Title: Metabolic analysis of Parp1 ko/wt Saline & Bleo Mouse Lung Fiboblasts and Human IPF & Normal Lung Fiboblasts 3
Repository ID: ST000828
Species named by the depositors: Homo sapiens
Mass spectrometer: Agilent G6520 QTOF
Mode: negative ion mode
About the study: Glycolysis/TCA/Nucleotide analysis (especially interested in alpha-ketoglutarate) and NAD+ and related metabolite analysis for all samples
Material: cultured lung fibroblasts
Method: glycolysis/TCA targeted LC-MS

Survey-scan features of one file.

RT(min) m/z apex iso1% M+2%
18.44 193.054 7.4e2 - -
18.45 285.100 9.3e2 - -
18.47 119.135 1.0e3 - -
18.47 171.101 8.0e2 - -
18.49 299.006 6.5e2 - -
18.49 241.216 5.0e2 - -
18.50 994.027 4.8e2 - -
18.52 466.024 5.8e2 - -
18.54 330.919 9.9e2 - -
18.55 1063.017 9.8e2 - -
18.55 989.014 9.1e2 - -
18.55 1177.236 8.8e2 - -
18.55 1007.998 8.0e2 - -
18.55 693.964 7.3e2 - -
18.55 193.051 6.8e2 - -
18.55 603.959 6.3e2 - -
18.55 909.051 5.8e2 - -
18.55 1034.979 5.7e2 - -
18.55 1010.018 5.7e2 - -
18.55 747.089 5.0e2 - -
18.57 335.903 5.4e2 - -
18.57 177.894 5.0e2 - -
18.59 241.213 6.1e2 - -
18.59 595.977 6.1e2 - -
18.59 174.056 5.1e2 - -
18.60 311.907 6.1e2 - -
18.60 338.896 5.5e2 - -
18.60 289.034 4.8e2 - -
18.64 155.947 7.3e2 - -
18.64 287.907 6.7e2 - -
18.64 489.281 5.3e2 - -
18.65 433.293 5.3e2 - -
18.67 299.078 7.0e2 - -
18.67 257.925 6.9e2 - -
18.67 344.078 6.4e2 - -
18.69 259.920 7.0e2 - -
18.69 856.970 6.1e2 - -
18.70 261.057 1.2e3 - -
18.70 331.916 5.9e2 - -
18.72 209.933 1.1e3 - -
